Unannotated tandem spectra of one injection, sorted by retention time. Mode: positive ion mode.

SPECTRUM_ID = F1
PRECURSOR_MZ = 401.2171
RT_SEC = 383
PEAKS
117.9574 = 11,
131.9747 = 14,
148.9557 = 9,
163.0758 = 18,
199.0714 = 14,
296.9814 = 9,
352.6805 = 100,
353.1843 = 27,
353.6794 = 15,
354.6893 = 13,
357.9985 = 10,
367.9893 = 11,
378.9974 = 20,
399.3118 = 46

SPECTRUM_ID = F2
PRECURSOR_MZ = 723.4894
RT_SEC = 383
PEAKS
117.0876 = 7,
383.1385 = 6,
439.2049 = 9,
495.2669 = 20,
496.2716 = 7,
551.3315 = 29,
552.3287 = 10,
607.3903 = 42,
608.3935 = 13,
663.4545 = 100,
664.4596 = 40,
665.4575 = 10,
685.4343 = 22,
686.4318 = 6

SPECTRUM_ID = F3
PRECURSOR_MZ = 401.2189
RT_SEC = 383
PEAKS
163.0762 = 26,
216.0300 = 9,
262.0535 = 15,
294.1418 = 10,
344.6657 = 19,
347.9938 = 10,
348.0766 = 11,
352.6790 = 100,
353.1799 = 14,
353.6729 = 33,
354.1831 = 18,
390.2103 = 16,
398.3531 = 9,
399.3146 = 53

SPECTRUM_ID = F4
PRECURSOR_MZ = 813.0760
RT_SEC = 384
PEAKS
101.0893 = 56,
152.0828 = 53,
244.1768 = 48,
245.1711 = 59,
331.2171 = 60,
389.2677 = 42,
430.2447 = 43,
467.3113 = 45,
634.5809 = 42,
652.5878 = 60,
795.6011 = 74,
809.5851 = 60,
810.5460 = 43,
813.0786 = 100

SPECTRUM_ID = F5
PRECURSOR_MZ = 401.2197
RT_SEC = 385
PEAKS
163.0708 = 13,
278.0807 = 13,
292.9114 = 9,
345.1675 = 10,
351.9412 = 10,
352.6826 = 100,
353.6785 = 22,
354.1759 = 24,
360.1872 = 11,
360.6947 = 10,
367.9992 = 10,
389.7108 = 32,
390.7123 = 11,
399.3078 = 61

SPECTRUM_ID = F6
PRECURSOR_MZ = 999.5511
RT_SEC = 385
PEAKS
117.0865 = 2,
175.1337 = 6,
233.1736 = 3,
313.0942 = 2,
320.2451 = 4,
337.1053 = 100,
338.1062 = 23,
407.8035 = 4,
552.9186 = 3,
685.4370 = 20,
686.4318 = 7,
686.4832 = 2,
687.4344 = 2,
995.5458 = 2

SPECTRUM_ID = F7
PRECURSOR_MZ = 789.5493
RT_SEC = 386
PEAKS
108.0825 = 41,
115.0696 = 30,
117.0898 = 37,
124.0850 = 100,
137.1039 = 22,
157.1191 = 23,
166.1286 = 24,
175.1328 = 52,
195.1470 = 18,
204.1510 = 20,
233.1753 = 52,
483.3568 = 29,
663.4522 = 46,
664.4578 = 33

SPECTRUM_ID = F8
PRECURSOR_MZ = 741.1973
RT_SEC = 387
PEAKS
117.0882 = 24,
149.0435 = 25,
221.0889 = 21,
239.0951 = 30,
262.2524 = 27,
281.0485 = 21,
299.0626 = 100,
300.0637 = 29,
355.0722 = 24,
415.0348 = 24,
429.0877 = 43,
503.1060 = 32,
504.1145 = 27,
724.5757 = 40

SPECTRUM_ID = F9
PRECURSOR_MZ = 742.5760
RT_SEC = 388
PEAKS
117.0867 = 43,
262.2497 = 57,
299.0633 = 62,
300.0641 = 36,
359.0250 = 36,
429.0880 = 44,
503.1126 = 48,
544.5162 = 24,
545.5117 = 27,
562.5188 = 100,
563.5305 = 36,
663.4468 = 25,
724.5703 = 36,
725.5782 = 42

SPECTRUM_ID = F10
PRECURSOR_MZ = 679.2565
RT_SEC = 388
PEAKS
117.0892 = 4,
157.1219 = 6,
215.1508 = 3,
302.2068 = 3,
337.1043 = 56,
338.1128 = 7,
365.1367 = 100,
366.1379 = 26,
367.1376 = 5,
409.2654 = 7,
439.2151 = 3,
467.2980 = 3,
467.8116 = 5,
663.4529 = 3

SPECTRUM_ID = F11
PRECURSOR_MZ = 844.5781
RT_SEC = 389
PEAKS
115.0678 = 13,
117.0887 = 21,
131.0903 = 14,
233.1729 = 17,
302.2094 = 14,
337.1005 = 11,
365.1286 = 11,
381.2507 = 16,
447.3159 = 12,
841.5703 = 27,
841.9196 = 12,
842.2569 = 15,
842.5854 = 26,
844.5865 = 100

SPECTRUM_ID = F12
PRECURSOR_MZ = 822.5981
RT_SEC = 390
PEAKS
99.0806 = 17,
108.0822 = 48,
115.0725 = 61,
117.0891 = 58,
137.1042 = 16,
166.1239 = 23,
175.1309 = 63,
204.1555 = 39,
233.1739 = 100,
262.1994 = 30,
291.2165 = 22,
349.2518 = 17,
367.2655 = 18,
407.2996 = 15

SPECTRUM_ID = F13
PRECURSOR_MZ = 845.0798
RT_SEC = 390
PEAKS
117.0859 = 6,
175.1333 = 11,
233.1796 = 5,
337.1041 = 7,
365.1346 = 9,
841.9105 = 9,
842.1126 = 12,
842.2521 = 9,
842.5659 = 7,
842.5978 = 7,
843.0527 = 5,
843.1093 = 6,
843.5689 = 31,
845.0828 = 100

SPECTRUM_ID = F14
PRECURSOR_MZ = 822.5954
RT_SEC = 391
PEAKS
99.0758 = 26,
101.0926 = 22,
108.0853 = 31,
115.0724 = 33,
117.0888 = 56,
137.1036 = 36,
166.1268 = 33,
173.1519 = 22,
175.1316 = 100,
204.1530 = 61,
215.1688 = 18,
233.1766 = 71,
262.1956 = 65,
291.2180 = 31

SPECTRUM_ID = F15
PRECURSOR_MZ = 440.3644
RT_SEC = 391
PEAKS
171.1104 = 10,
173.1305 = 14,
213.1631 = 10,
229.1924 = 14,
237.1889 = 10,
255.2117 = 85,
256.1987 = 12,
284.2502 = 15,
297.9452 = 10,
352.6696 = 10,
367.3395 = 54,
407.3287 = 39,
425.3370 = 13,
440.3637 = 100

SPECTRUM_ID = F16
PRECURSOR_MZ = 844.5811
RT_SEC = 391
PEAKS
215.1454 = 4,
215.1624 = 5,
232.1262 = 3,
233.1793 = 4,
563.3559 = 5,
664.6138 = 3,
679.4815 = 4,
841.1241 = 4,
841.2529 = 4,
841.5916 = 6,
841.9108 = 9,
842.0973 = 7,
842.5836 = 4,
844.5811 = 100

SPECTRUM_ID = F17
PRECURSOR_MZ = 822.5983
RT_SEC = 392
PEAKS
99.0769 = 35,
101.0929 = 21,
108.0822 = 33,
115.0724 = 21,
117.0879 = 51,
157.1212 = 22,
166.1271 = 34,
175.1326 = 88,
204.1532 = 26,
233.1741 = 100,
262.1951 = 23,
291.2161 = 63,
320.2405 = 24,
349.2606 = 24

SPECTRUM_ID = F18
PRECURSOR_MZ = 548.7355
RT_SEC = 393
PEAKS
99.0787 = 18,
101.0906 = 17,
108.0825 = 21,
117.0884 = 100,
137.1017 = 11,
150.1433 = 11,
159.1353 = 17,
166.1254 = 17,
175.1322 = 27,
233.1781 = 35,
337.0934 = 14,
350.2625 = 12,
411.2853 = 13,
545.3655 = 14

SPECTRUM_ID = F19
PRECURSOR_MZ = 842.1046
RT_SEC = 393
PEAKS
99.0754 = 31,
101.0927 = 34,
108.0832 = 42,
117.0925 = 63,
173.1140 = 28,
175.1308 = 100,
206.1450 = 28,
233.1743 = 40,
291.2148 = 31,
408.3159 = 32,
525.3428 = 28,
795.5429 = 28,
839.6529 = 52,
842.1083 = 59

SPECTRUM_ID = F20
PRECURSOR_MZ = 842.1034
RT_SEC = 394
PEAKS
108.0821 = 31,
115.0752 = 35,
117.0890 = 100,
118.0941 = 30,
175.1333 = 66,
186.1198 = 34,
215.1626 = 29,
233.1763 = 46,
273.1790 = 31,
291.2134 = 43,
563.3820 = 58,
621.4173 = 44,
679.4589 = 37,
842.1057 = 92

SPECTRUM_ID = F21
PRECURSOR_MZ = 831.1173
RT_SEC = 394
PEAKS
117.0879 = 71,
157.1020 = 54,
175.1336 = 69,
186.1208 = 79,
244.1666 = 70,
273.1840 = 54,
302.2089 = 100,
331.2179 = 52,
360.2526 = 55,
389.2597 = 82,
505.3380 = 51,
621.4123 = 58,
679.4554 = 66,
829.5645 = 45

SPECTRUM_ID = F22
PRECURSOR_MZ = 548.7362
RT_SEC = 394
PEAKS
87.0400 = 18,
99.0783 = 34,
101.0932 = 22,
108.0819 = 100,
115.0721 = 27,
117.0872 = 46,
137.1047 = 53,
175.1288 = 60,
233.1719 = 33,
298.3485 = 19,
323.1566 = 18,
367.2657 = 19,
401.1437 = 19,
541.4055 = 18

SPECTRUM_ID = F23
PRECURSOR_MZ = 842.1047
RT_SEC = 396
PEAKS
99.0765 = 47,
115.0714 = 84,
117.0878 = 73,
154.1073 = 35,
166.1242 = 64,
175.1311 = 53,
233.1769 = 63,
273.1887 = 46,
302.2061 = 54,
349.2511 = 40,
387.2367 = 44,
411.3729 = 49,
839.6536 = 100,
840.5897 = 63

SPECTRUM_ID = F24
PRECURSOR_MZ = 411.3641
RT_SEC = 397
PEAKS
121.1018 = 8,
157.0947 = 5,
161.0971 = 5,
174.8407 = 6,
201.1279 = 5,
217.2095 = 6,
272.0447 = 5,
278.1693 = 5,
287.2735 = 5,
299.1563 = 6,
332.9312 = 7,
361.1410 = 5,
409.3551 = 11,
411.3653 = 100

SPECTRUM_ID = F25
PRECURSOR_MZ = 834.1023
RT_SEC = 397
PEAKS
99.0753 = 26,
117.0891 = 35,
157.1195 = 25,
175.1336 = 49,
186.1237 = 100,
215.1458 = 27,
273.1888 = 63,
302.2086 = 32,
429.2740 = 29,
505.3316 = 25,
621.4255 = 30,
622.4313 = 34,
795.5522 = 26,
830.0678 = 28

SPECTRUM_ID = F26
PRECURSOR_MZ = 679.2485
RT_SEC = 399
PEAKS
101.0944 = 2,
117.0884 = 4,
137.1058 = 2,
175.1327 = 2,
303.0795 = 2,
307.2648 = 2,
337.1057 = 54,
338.1078 = 14,
365.1361 = 100,
366.1381 = 27,
367.1457 = 2,
676.4818 = 3,
676.9185 = 2,
677.4509 = 2

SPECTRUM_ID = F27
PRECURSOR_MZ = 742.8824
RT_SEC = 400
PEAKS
87.0417 = 14,
99.0764 = 18,
108.0838 = 19,
117.0893 = 100,
155.1027 = 18,
157.1183 = 31,
166.1223 = 18,
175.1335 = 31,
193.0828 = 13,
195.1473 = 14,
233.1745 = 49,
411.3610 = 23,
455.3060 = 13,
658.4954 = 14

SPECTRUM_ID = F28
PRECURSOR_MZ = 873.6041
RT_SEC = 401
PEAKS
134.1161 = 7,
204.1366 = 8,
215.1844 = 8,
289.1810 = 8,
322.2312 = 11,
389.2485 = 9,
563.3773 = 11,
604.2858 = 8,
735.4683 = 9,
870.6318 = 8,
871.1045 = 8,
871.6243 = 19,
871.6845 = 9,
873.5995 = 100

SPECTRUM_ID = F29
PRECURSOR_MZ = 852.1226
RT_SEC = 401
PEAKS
101.0957 = 19,
108.0840 = 27,
115.0735 = 16,
117.0876 = 75,
137.1052 = 30,
157.1209 = 29,
159.1300 = 16,
175.1292 = 74,
204.1508 = 15,
224.1701 = 15,
233.1730 = 100,
262.1959 = 25,
291.2164 = 27,
465.3473 = 21

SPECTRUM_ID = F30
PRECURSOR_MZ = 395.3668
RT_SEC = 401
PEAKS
85.0981 = 9,
95.0798 = 13,
107.0822 = 7,
131.0808 = 14,
133.0988 = 7,
145.0977 = 20,
159.1162 = 13,
160.1177 = 7,
173.1323 = 6,
179.1787 = 7,
275.2677 = 6,
337.1054 = 7,
393.2101 = 13,
395.3704 = 100

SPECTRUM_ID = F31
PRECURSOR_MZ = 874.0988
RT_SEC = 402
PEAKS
157.0992 = 10,
173.1019 = 5,
175.1375 = 6,
215.1494 = 4,
215.1673 = 4,
217.1053 = 5,
679.4691 = 4,
764.6584 = 4,
800.0577 = 4,
871.1254 = 16,
871.6219 = 16,
872.0829 = 6,
872.1246 = 6,
874.1055 = 100

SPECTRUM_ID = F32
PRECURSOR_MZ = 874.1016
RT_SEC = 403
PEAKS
99.0782 = 5,
175.1336 = 3,
215.1433 = 3,
322.2119 = 3,
389.2541 = 4,
467.8100 = 4,
563.3842 = 4,
679.4581 = 3,
871.1298 = 8,
871.6237 = 7,
871.6805 = 4,
872.1245 = 4,
872.5872 = 19,
874.1054 = 100

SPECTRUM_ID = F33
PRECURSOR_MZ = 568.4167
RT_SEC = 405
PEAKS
99.0767 = 12,
108.0864 = 29,
117.0888 = 41,
137.1073 = 19,
157.1174 = 10,
175.1309 = 44,
176.1315 = 8,
233.1763 = 16,
309.2271 = 12,
411.3611 = 100,
412.3636 = 17,
425.3078 = 11,
565.4745 = 12,
565.5721 = 29

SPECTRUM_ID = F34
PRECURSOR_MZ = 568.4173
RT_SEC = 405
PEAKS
87.0413 = 55,
101.0952 = 22,
108.0834 = 57,
117.0885 = 88,
137.1054 = 58,
157.1207 = 23,
166.1260 = 33,
175.1320 = 28,
195.1474 = 21,
233.1746 = 41,
291.2189 = 26,
411.3606 = 100,
412.3687 = 32,
565.5604 = 31

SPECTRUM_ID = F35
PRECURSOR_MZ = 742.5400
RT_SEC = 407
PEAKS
75.0393 = 18,
79.0636 = 12,
99.0801 = 13,
101.0924 = 10,
108.0839 = 23,
117.0891 = 100,
137.1045 = 36,
166.1252 = 10,
175.1293 = 77,
204.1579 = 14,
233.1735 = 39,
299.0590 = 10,
483.3574 = 18,
697.0445 = 11

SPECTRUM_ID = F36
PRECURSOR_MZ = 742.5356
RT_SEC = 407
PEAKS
99.0783 = 26,
101.0911 = 23,
108.0832 = 36,
115.0726 = 57,
117.0880 = 100,
137.1025 = 24,
166.1272 = 15,
174.1181 = 16,
175.1317 = 81,
195.1521 = 30,
233.1727 = 50,
240.1675 = 14,
291.2175 = 33,
483.3545 = 15

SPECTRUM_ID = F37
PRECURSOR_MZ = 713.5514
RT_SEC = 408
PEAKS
117.0877 = 6,
129.0386 = 5,
175.1353 = 9,
233.1749 = 8,
279.2318 = 6,
291.2185 = 5,
323.8900 = 6,
396.4008 = 5,
402.2320 = 6,
709.5759 = 7,
711.4507 = 6,
711.5670 = 17,
711.6136 = 6,
713.5529 = 100

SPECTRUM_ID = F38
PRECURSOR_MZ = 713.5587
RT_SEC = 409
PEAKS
115.0702 = 6,
117.0883 = 9,
156.9861 = 4,
208.0167 = 4,
232.1178 = 4,
404.2229 = 5,
407.3046 = 4,
429.2972 = 5,
438.3008 = 4,
524.3208 = 4,
710.4791 = 5,
710.5660 = 4,
711.5835 = 13,
713.5549 = 100

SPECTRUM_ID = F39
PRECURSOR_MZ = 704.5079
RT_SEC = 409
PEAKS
117.0889 = 8,
123.0786 = 7,
155.0727 = 19,
175.0869 = 7,
261.1338 = 7,
283.2616 = 26,
291.2184 = 8,
307.0766 = 7,
365.1354 = 100,
366.1399 = 14,
496.3197 = 8,
624.6254 = 7,
666.1146 = 7,
701.5300 = 9

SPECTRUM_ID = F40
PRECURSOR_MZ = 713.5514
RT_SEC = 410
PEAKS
81.0279 = 5,
117.0820 = 5,
133.0866 = 5,
214.1393 = 5,
317.8924 = 5,
679.4665 = 5,
709.5994 = 5,
710.6110 = 11,
710.7040 = 7,
711.4730 = 7,
711.5255 = 8,
711.5745 = 26,
711.6548 = 5,
713.5564 = 100

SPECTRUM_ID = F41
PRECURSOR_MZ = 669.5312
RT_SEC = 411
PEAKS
108.0854 = 4,
117.0880 = 6,
164.0497 = 4,
165.0669 = 4,
287.1746 = 5,
354.2945 = 4,
365.1276 = 7,
415.3362 = 4,
429.0932 = 6,
467.8177 = 8,
592.5753 = 5,
666.5492 = 7,
667.5408 = 10,
669.5272 = 100

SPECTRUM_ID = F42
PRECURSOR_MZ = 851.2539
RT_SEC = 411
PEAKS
117.0885 = 39,
175.1310 = 27,
227.0263 = 20,
233.1736 = 67,
299.0706 = 28,
355.0684 = 58,
356.0663 = 27,
371.1010 = 100,
372.1016 = 32,
373.0924 = 23,
429.0921 = 26,
445.1227 = 34,
446.1245 = 19,
447.1259 = 23

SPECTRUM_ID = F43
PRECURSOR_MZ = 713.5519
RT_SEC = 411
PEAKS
108.0791 = 10,
115.0723 = 6,
224.1642 = 6,
227.1258 = 6,
245.1426 = 6,
273.1809 = 8,
273.2092 = 6,
292.1844 = 7,
331.2305 = 6,
395.3112 = 9,
563.5058 = 8,
593.0486 = 6,
711.5870 = 17,
713.5499 = 100

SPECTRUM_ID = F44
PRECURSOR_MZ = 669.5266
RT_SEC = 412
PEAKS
299.2215 = 4,
323.2547 = 4,
325.1935 = 5,
355.0745 = 6,
356.0620 = 3,
400.2266 = 4,
424.3752 = 4,
518.3295 = 3,
545.4784 = 4,
623.4292 = 5,
666.5307 = 4,
667.5215 = 4,
667.5552 = 4,
669.5247 = 100

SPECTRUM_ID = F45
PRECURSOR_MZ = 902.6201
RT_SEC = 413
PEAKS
108.0842 = 7,
117.0897 = 11,
118.0994 = 7,
165.0608 = 7,
286.0351 = 7,
475.3187 = 7,
607.5950 = 8,
737.5122 = 8,
853.6124 = 7,
894.5807 = 7,
899.6404 = 18,
900.1476 = 15,
900.6749 = 7,
902.6247 = 100

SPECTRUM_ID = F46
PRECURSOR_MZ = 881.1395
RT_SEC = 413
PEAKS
99.0754 = 17,
108.0837 = 45,
115.0740 = 31,
117.0877 = 77,
137.1040 = 20,
166.1253 = 24,
175.1315 = 68,
204.1510 = 48,
233.1745 = 100,
262.1953 = 37,
291.2161 = 30,
320.2406 = 22,
349.2577 = 28,
483.3469 = 19

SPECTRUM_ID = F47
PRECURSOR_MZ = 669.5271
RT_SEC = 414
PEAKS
121.0094 = 3,
149.0518 = 3,
157.1162 = 3,
226.0460 = 3,
245.1430 = 3,
357.1873 = 4,
382.1965 = 3,
405.0126 = 3,
464.1995 = 3,
631.2344 = 3,
656.3552 = 3,
666.6567 = 5,
667.5182 = 8,
669.5291 = 100

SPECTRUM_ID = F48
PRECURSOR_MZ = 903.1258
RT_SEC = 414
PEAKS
175.1451 = 5,
186.1249 = 5,
229.1430 = 8,
257.2483 = 5,
273.1917 = 8,
505.3306 = 6,
679.4708 = 6,
737.4962 = 5,
899.6018 = 8,
900.1478 = 8,
900.6536 = 10,
901.1479 = 5,
901.5417 = 5,
903.1215 = 100

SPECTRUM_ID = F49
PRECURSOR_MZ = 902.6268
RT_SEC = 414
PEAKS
175.1303 = 8,
215.1469 = 12,
233.1832 = 8,
316.2023 = 6,
389.2615 = 6,
447.2987 = 6,
626.1074 = 6,
737.4993 = 7,
899.1288 = 5,
899.6194 = 7,
899.6689 = 10,
900.1547 = 13,
900.6437 = 9,
902.6232 = 100

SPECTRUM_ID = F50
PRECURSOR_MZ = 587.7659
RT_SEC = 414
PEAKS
99.0725 = 12,
108.0824 = 19,
115.0774 = 14,
117.0870 = 100,
137.1059 = 17,
157.1283 = 19,
166.1272 = 13,
175.1313 = 39,
176.1316 = 12,
233.1725 = 17,
411.3521 = 13,
425.3093 = 11,
558.0222 = 28,
586.0584 = 43

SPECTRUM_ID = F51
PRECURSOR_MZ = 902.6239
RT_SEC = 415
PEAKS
134.1080 = 4,
175.1394 = 5,
215.1481 = 4,
234.1678 = 3,
276.0991 = 4,
323.1696 = 4,
389.2594 = 6,
438.3083 = 3,
853.5859 = 4,
899.6298 = 4,
899.9553 = 9,
900.1188 = 8,
900.6396 = 16,
902.6185 = 100

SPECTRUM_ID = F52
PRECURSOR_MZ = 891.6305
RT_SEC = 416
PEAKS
99.0770 = 38,
117.0865 = 66,
157.1206 = 47,
175.1302 = 49,
186.1230 = 57,
233.1762 = 43,
244.1663 = 82,
273.1854 = 100,
302.2082 = 66,
331.2273 = 41,
389.2597 = 38,
447.2964 = 54,
679.4526 = 40,
737.4951 = 37

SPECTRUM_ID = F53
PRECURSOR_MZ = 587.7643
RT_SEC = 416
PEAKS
108.0823 = 28,
115.0715 = 15,
117.0871 = 100,
137.1048 = 63,
157.1223 = 24,
166.1239 = 26,
175.1311 = 97,
176.1328 = 23,
204.1441 = 20,
233.1762 = 38,
291.2189 = 18,
425.3139 = 20,
558.0129 = 40,
586.0526 = 65

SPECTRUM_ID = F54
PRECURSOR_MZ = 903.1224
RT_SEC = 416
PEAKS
244.1686 = 5,
273.1905 = 4,
331.2183 = 4,
389.2576 = 6,
447.3014 = 4,
464.0084 = 3,
487.3252 = 3,
737.5051 = 5,
899.7072 = 4,
900.1521 = 14,
900.6449 = 23,
901.1415 = 6,
901.6006 = 8,
903.1245 = 100

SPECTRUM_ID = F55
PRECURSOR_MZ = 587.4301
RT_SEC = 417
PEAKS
87.0397 = 30,
99.0759 = 35,
108.0834 = 46,
117.0880 = 100,
137.1031 = 51,
146.1125 = 14,
157.1192 = 29,
159.1367 = 17,
166.1273 = 25,
175.1321 = 87,
233.1750 = 37,
291.2140 = 20,
425.3122 = 14,
558.0138 = 24

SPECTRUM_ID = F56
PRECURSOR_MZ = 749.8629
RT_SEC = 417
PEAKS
99.0757 = 30,
108.0816 = 100,
117.0877 = 34,
137.1048 = 20,
157.1002 = 27,
157.1224 = 33,
166.1292 = 26,
175.1274 = 44,
227.1980 = 24,
233.1769 = 51,
244.1599 = 22,
253.8428 = 22,
291.2205 = 29,
293.1995 = 22

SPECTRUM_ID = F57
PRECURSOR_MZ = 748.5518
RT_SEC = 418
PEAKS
108.0835 = 35,
117.0884 = 100,
137.1039 = 29,
157.1221 = 41,
166.1270 = 49,
175.1324 = 71,
186.1219 = 58,
195.8056 = 29,
233.1741 = 26,
235.1620 = 24,
273.1876 = 36,
291.2218 = 29,
389.2563 = 27,
563.3731 = 38

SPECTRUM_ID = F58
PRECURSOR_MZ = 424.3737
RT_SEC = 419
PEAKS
123.1132 = 12,
180.9872 = 38,
207.1777 = 8,
237.0378 = 8,
247.0724 = 9,
255.2097 = 15,
270.8795 = 8,
381.8100 = 8,
391.3341 = 12,
395.3991 = 8,
401.0114 = 11,
402.9086 = 8,
407.3757 = 11,
424.3739 = 100

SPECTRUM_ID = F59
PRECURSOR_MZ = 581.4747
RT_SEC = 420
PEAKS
153.0892 = 7,
213.1208 = 9,
281.2489 = 10,
297.2433 = 7,
318.9967 = 7,
323.2616 = 7,
367.9953 = 8,
411.3579 = 12,
475.9879 = 7,
558.0194 = 9,
578.6680 = 17,
579.5037 = 17,
579.6650 = 13,
581.4769 = 100

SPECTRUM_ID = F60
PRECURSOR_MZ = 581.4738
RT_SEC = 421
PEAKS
95.0851 = 5,
97.1003 = 6,
124.0897 = 7,
295.2851 = 6,
299.2663 = 8,
327.3368 = 6,
411.3584 = 10,
558.0151 = 9,
562.5564 = 9,
578.6669 = 13,
579.2437 = 6,
579.5231 = 8,
579.6646 = 12,
581.4787 = 100

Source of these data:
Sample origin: Homo sapiens
MS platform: maXis
Study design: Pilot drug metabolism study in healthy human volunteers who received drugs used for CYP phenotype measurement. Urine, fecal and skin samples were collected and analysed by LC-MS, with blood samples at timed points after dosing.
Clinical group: healthy
Material: skin
Dataset: DrugMetabolism
Repository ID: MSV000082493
